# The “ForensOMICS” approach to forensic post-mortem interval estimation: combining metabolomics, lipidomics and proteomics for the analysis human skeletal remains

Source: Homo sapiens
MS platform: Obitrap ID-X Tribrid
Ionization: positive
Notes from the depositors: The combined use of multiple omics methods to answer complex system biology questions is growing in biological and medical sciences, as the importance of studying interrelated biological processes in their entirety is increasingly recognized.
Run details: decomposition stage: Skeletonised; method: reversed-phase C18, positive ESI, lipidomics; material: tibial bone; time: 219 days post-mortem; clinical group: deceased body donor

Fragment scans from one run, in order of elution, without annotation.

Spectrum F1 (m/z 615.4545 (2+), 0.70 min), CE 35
pic 113.9568 intensité 121, pic 115.0219 intensité 141, pic 115.0963 intensité 135, pic 128.9354 intensité 147, pic 131.2905 intensité 168, pic 133.0855 intensité 412, pic 140.9144 intensité 154, pic 147.3400 intensité 192, pic 147.3488 intensité 229, pic 147.3587 intensité 795, pic 147.3683 intensité 333, pic 147.3772 intensité 225, pic 158.2036 intensité 170, pic 162.2054 intensité 209, pic 166.1758 intensité 192, pic 173.4551 intensité 393, pic 173.4643 intensité 999, pic 177.1117 intensité 192, pic 188.7227 intensité 163, pic 194.6805 intensité 167, pic 200.1395 intensité 211, pic 224.4373 intensité 200, pic 227.2044 intensité 194, pic 240.9055 intensité 206, pic 286.4799 intensité 204, pic 957.6060 intensité 221, pic 1021.9775 intensité 214

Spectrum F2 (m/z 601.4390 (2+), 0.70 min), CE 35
pic 112.1909 intensité 73, pic 120.8240 intensité 91, pic 125.2525 intensité 93, pic 126.8279 intensité 86, pic 133.0854 intensité 350, pic 133.7244 intensité 104, pic 145.6111 intensité 96, pic 173.4633 intensité 999, pic 177.1115 intensité 171, pic 184.2027 intensité 98, pic 189.1126 intensité 119, pic 202.2993 intensité 121, pic 216.2016 intensité 120, pic 221.1373 intensité 123, pic 280.4138 intensité 148, pic 304.0458 intensité 114, pic 306.6089 intensité 120, pic 314.3120 intensité 174, pic 332.9965 intensité 149, pic 337.7869 intensité 118, pic 393.1721 intensité 136, pic 454.1289 intensité 137, pic 466.4227 intensité 127, pic 498.0550 intensité 129, pic 603.4085 intensité 148, pic 615.6436 intensité 128, pic 820.5468 intensité 133

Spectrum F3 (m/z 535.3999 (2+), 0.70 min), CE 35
pic 102.1616 intensité 68, pic 117.9803 intensité 100, pic 122.1341 intensité 106, pic 126.9391 intensité 89, pic 133.0855 intensité 715, pic 143.3855 intensité 117, pic 144.6660 intensité 121, pic 144.9415 intensité 102, pic 173.4571 intensité 999, pic 173.4665 intensité 369, pic 177.1115 intensité 461, pic 178.1156 intensité 108, pic 182.1586 intensité 126, pic 191.7555 intensité 126, pic 208.1399 intensité 183, pic 221.1381 intensité 194, pic 242.4026 intensité 135, pic 253.5831 intensité 138, pic 350.5072 intensité 142, pic 374.4944 intensité 153, pic 406.7511 intensité 175, pic 591.3517 intensité 145, pic 637.9904 intensité 140

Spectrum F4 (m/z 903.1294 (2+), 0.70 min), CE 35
pic 151.0456 intensité 86, pic 159.3999 intensité 95, pic 173.4588 intensité 999, pic 406.3270 intensité 110, pic 440.7292 intensité 115, pic 450.1014 intensité 111, pic 512.9448 intensité 107, pic 518.8915 intensité 127, pic 1160.3826 intensité 129, pic 1467.9092 intensité 127

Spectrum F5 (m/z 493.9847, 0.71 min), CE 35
pic 70.2200 intensité 158, pic 70.8764 intensité 129, pic 77.3275 intensité 147, pic 89.0594 intensité 400, pic 101.0875 intensité 148, pic 147.3443 intensité 199, pic 147.3538 intensité 549, pic 147.3637 intensité 312, pic 147.3734 intensité 251, pic 147.3835 intensité 155, pic 147.3912 intensité 165, pic 159.2390 intensité 129, pic 163.3230 intensité 186, pic 163.3803 intensité 136, pic 166.3140 intensité 134, pic 167.4131 intensité 142, pic 173.4633 intensité 999

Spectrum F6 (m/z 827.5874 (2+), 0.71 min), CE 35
pic 153.3310 intensité 110, pic 168.5724 intensité 92, pic 173.4619 intensité 999, pic 176.9343 intensité 114, pic 189.8815 intensité 105, pic 233.5235 intensité 119, pic 376.9386 intensité 115, pic 446.4884 intensité 125, pic 619.2426 intensité 122, pic 795.3448 intensité 145, pic 905.8572 intensité 130, pic 970.7576 intensité 120, pic 1033.3838 intensité 129, pic 1634.1227 intensité 141

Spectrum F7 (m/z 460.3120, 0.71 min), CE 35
pic 67.0880 intensité 635, pic 69.9422 intensité 668, pic 119.0855 intensité 646, pic 164.9199 intensité 999, pic 316.3758 intensité 607, pic 320.6596 intensité 710

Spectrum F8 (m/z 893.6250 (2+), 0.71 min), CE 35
pic 144.9630 intensité 71, pic 149.3202 intensité 67, pic 165.6737 intensité 78, pic 165.7004 intensité 76, pic 173.4605 intensité 999, pic 189.5622 intensité 84, pic 262.3023 intensité 74, pic 437.3857 intensité 95, pic 501.6664 intensité 79, pic 626.6721 intensité 86, pic 893.6371 intensité 150, pic 905.2186 intensité 90

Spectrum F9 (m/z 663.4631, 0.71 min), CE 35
pic 118.1210 intensité 72, pic 139.0641 intensité 78, pic 145.0878 intensité 66, pic 207.1793 intensité 80, pic 240.1475 intensité 70, pic 309.8907 intensité 85, pic 324.7842 intensité 77, pic 327.0768 intensité 197, pic 383.1406 intensité 143, pic 439.2033 intensité 367, pic 495.2656 intensité 487, pic 523.5181 intensité 100, pic 551.3282 intensité 307, pic 607.3896 intensité 321, pic 620.7123 intensité 80, pic 663.4617 intensité 999

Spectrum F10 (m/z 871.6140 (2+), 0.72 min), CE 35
pic 147.3367 intensité 177, pic 147.3455 intensité 177, pic 147.3552 intensité 500, pic 147.3642 intensité 180, pic 147.3753 intensité 188, pic 156.2975 intensité 125, pic 157.2998 intensité 115, pic 167.4598 intensité 106, pic 173.4620 intensité 999, pic 185.9966 intensité 115, pic 206.8349 intensité 126, pic 282.1440 intensité 136, pic 293.2961 intensité 148, pic 422.9303 intensité 163, pic 522.0405 intensité 149, pic 528.1216 intensité 186, pic 650.9885 intensité 148, pic 1683.5164 intensité 171

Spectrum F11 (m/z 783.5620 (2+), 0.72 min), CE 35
pic 133.0856 intensité 83, pic 138.4033 intensité 69, pic 139.9884 intensité 58, pic 144.5482 intensité 59, pic 151.4345 intensité 76, pic 173.4520 intensité 136, pic 173.4624 intensité 999, pic 272.1344 intensité 73, pic 336.7166 intensité 83, pic 339.1671 intensité 81, pic 358.6813 intensité 85, pic 384.9485 intensité 71, pic 441.7005 intensité 75, pic 479.1917 intensité 72, pic 492.4356 intensité 80, pic 509.0405 intensité 82, pic 587.3201 intensité 77, pic 1029.0632 intensité 78, pic 1521.0475 intensité 121, pic 1522.0714 intensité 105

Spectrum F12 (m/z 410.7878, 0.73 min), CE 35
pic 66.6410 intensité 147, pic 69.6372 intensité 147, pic 80.0266 intensité 142, pic 80.3259 intensité 158, pic 92.8207 intensité 147, pic 94.4767 intensité 159, pic 103.9116 intensité 167, pic 107.7270 intensité 163, pic 113.7862 intensité 211, pic 118.6882 intensité 146, pic 127.3565 intensité 178, pic 129.6651 intensité 154, pic 136.2564 intensité 146, pic 145.0148 intensité 169, pic 153.4378 intensité 153, pic 173.4551 intensité 413, pic 173.4644 intensité 999, pic 175.6851 intensité 179, pic 286.5786 intensité 192

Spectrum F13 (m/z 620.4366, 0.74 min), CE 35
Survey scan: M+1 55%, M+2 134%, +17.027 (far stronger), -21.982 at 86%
pic 89.0594 intensité 260, pic 133.0855 intensité 216, pic 226.2563 intensité 96, pic 233.1894 intensité 173, pic 277.2164 intensité 130, pic 365.1865 intensité 110, pic 425.4205 intensité 93, pic 491.2846 intensité 136, pic 603.4081 intensité 252, pic 620.4390 intensité 999

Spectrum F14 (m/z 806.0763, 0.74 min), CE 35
pic 89.0593 intensité 568, pic 102.8780 intensité 330, pic 117.9091 intensité 344, pic 120.1418 intensité 372, pic 125.1226 intensité 358, pic 128.9464 intensité 410, pic 133.0855 intensité 999, pic 257.7520 intensité 611, pic 298.2195 intensité 504, pic 305.8696 intensité 484, pic 319.9707 intensité 549, pic 431.0476 intensité 521, pic 666.7802 intensité 717

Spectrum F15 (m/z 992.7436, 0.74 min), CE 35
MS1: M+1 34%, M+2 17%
pic 100.0271 intensité 492, pic 103.1420 intensité 519, pic 114.0920 intensité 623, pic 122.8673 intensité 631, pic 127.1453 intensité 538, pic 133.0857 intensité 575, pic 164.1756 intensité 786, pic 172.9013 intensité 813, pic 172.9564 intensité 999, pic 174.1904 intensité 696, pic 207.0167 intensité 815, pic 247.2032 intensité 759, pic 253.7809 intensité 915, pic 309.8247 intensité 829, pic 381.7904 intensité 860, pic 500.3293 intensité 883, pic 606.6028 intensité 958, pic 705.7352 intensité 835, pic 731.8582 intensité 927

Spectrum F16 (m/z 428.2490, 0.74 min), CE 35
pic 89.0596 intensité 999, pic 126.8283 intensité 726, pic 131.0690 intensité 589, pic 164.9206 intensité 829, pic 206.8607 intensité 665, pic 302.8736 intensité 637, pic 377.1051 intensité 634

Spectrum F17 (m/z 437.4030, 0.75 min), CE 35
pic 111.8896 intensité 162, pic 164.9201 intensité 999, pic 178.1186 intensité 191, pic 232.9073 intensité 275, pic 300.8939 intensité 199

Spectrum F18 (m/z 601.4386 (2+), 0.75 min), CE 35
pic 111.2344 intensité 57, pic 115.7793 intensité 56, pic 119.3277 intensité 78, pic 126.2030 intensité 77, pic 133.0855 intensité 531, pic 156.3985 intensité 72, pic 168.7569 intensité 90, pic 173.4593 intensité 999, pic 173.4683 intensité 196, pic 177.1114 intensité 105, pic 245.7820 intensité 84, pic 262.2812 intensité 84, pic 263.6434 intensité 92, pic 394.5148 intensité 96, pic 402.7559 intensité 96, pic 431.2022 intensité 93, pic 478.4999 intensité 93, pic 613.4934 intensité 106, pic 920.2729 intensité 98, pic 1038.5013 intensité 98

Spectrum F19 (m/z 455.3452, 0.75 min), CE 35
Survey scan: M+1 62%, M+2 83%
pic 71.0851 intensité 384, pic 83.1151 intensité 355, pic 89.0595 intensité 999, pic 133.0855 intensité 669, pic 196.0200 intensité 331, pic 239.1456 intensité 337, pic 421.4542 intensité 361

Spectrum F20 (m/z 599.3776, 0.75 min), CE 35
pic 89.0594 intensité 999, pic 231.1410 intensité 281, pic 273.2244 intensité 266, pic 369.0019 intensité 267, pic 384.2640 intensité 304, pic 403.8416 intensité 280, pic 456.9378 intensité 298, pic 513.0623 intensité 271

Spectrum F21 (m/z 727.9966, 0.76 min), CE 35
pic 88.8898 intensité 501, pic 89.0598 intensité 999, pic 101.8981 intensité 487, pic 125.1569 intensité 679, pic 269.7619 intensité 548, pic 391.9487 intensité 512, pic 522.7043 intensité 588

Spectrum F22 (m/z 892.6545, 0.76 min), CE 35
pic 150.0992 intensité 693, pic 152.8463 intensité 771, pic 157.0453 intensité 834, pic 166.1589 intensité 819, pic 198.8070 intensité 758, pic 202.1542 intensité 864, pic 238.1991 intensité 872, pic 261.8262 intensité 860, pic 587.7965 intensité 999, pic 668.7201 intensité 952, pic 707.4888 intensité 872, pic 781.7303 intensité 888

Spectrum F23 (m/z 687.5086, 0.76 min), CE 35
pic 80.8991 intensité 435, pic 87.0437 intensité 399, pic 89.0596 intensité 898, pic 116.9122 intensité 413, pic 133.0857 intensité 999, pic 205.1505 intensité 341, pic 210.0737 intensité 301, pic 397.8299 intensité 363, pic 550.0082 intensité 393, pic 621.1124 intensité 382

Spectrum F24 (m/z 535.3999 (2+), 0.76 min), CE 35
pic 112.3064 intensité 102, pic 114.1815 intensité 102, pic 114.3004 intensité 99, pic 120.9953 intensité 91, pic 126.2063 intensité 119, pic 133.0857 intensité 382, pic 134.3345 intensité 111, pic 136.0749 intensité 110, pic 147.3393 intensité 208, pic 147.3485 intensité 197, pic 147.3589 intensité 489, pic 147.3690 intensité 183, pic 147.3784 intensité 120, pic 159.0329 intensité 122, pic 165.3327 intensité 121, pic 168.7337 intensité 126, pic 173.4624 intensité 999, pic 173.9894 intensité 116, pic 177.1116 intensité 182, pic 198.2505 intensité 126, pic 229.3158 intensité 142, pic 257.9313 intensité 130, pic 268.8484 intensité 151, pic 299.5398 intensité 127, pic 312.0529 intensité 152, pic 381.6581 intensité 164, pic 537.3394 intensité 176, pic 625.8748 intensité 165

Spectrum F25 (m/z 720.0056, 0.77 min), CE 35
pic 89.0598 intensité 825, pic 133.0863 intensité 999, pic 143.1778 intensité 466, pic 167.1595 intensité 525, pic 250.0729 intensité 545, pic 371.9987 intensité 500, pic 386.4736 intensité 535, pic 445.1481 intensité 552, pic 539.1603 intensité 440

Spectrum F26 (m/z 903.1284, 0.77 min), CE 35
pic 95.6303 intensité 60, pic 104.1930 intensité 70, pic 104.1969 intensité 63, pic 104.6353 intensité 63, pic 118.5162 intensité 68, pic 119.4042 intensité 73, pic 132.7071 intensité 80, pic 135.5107 intensité 80, pic 136.7007 intensité 92, pic 144.6923 intensité 89, pic 149.3940 intensité 94, pic 149.7462 intensité 76, pic 151.6360 intensité 95, pic 154.8592 intensité 78, pic 171.3368 intensité 98, pic 173.4586 intensité 999, pic 296.0592 intensité 99, pic 326.7383 intensité 108

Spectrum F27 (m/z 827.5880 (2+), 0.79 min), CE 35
pic 140.2861 intensité 53, pic 147.4208 intensité 52, pic 151.9159 intensité 51, pic 173.4592 intensité 999, pic 196.0760 intensité 59, pic 204.4204 intensité 56, pic 233.6686 intensité 65, pic 341.6397 intensité 71, pic 1078.1578 intensité 70

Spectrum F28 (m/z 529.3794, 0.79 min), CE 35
pic 71.8992 intensité 636, pic 89.0594 intensité 999, pic 164.8713 intensité 659, pic 164.9201 intensité 756, pic 331.9778 intensité 658, pic 519.1694 intensité 602

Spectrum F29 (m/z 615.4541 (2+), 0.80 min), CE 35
pic 123.4871 intensité 110, pic 133.0857 intensité 138, pic 137.1874 intensité 125, pic 140.6496 intensité 128, pic 141.3661 intensité 117, pic 149.9322 intensité 119, pic 173.4496 intensité 139, pic 173.4640 intensité 999, pic 197.6219 intensité 143, pic 217.6980 intensité 149, pic 243.1357 intensité 142, pic 276.8612 intensité 144, pic 1214.6066 intensité 170

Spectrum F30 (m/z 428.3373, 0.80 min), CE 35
pic 89.0594 intensité 744, pic 103.0387 intensité 601, pic 147.8415 intensité 507, pic 164.9199 intensité 999, pic 366.3637 intensité 480, pic 378.0921 intensité 472, pic 423.3935 intensité 460
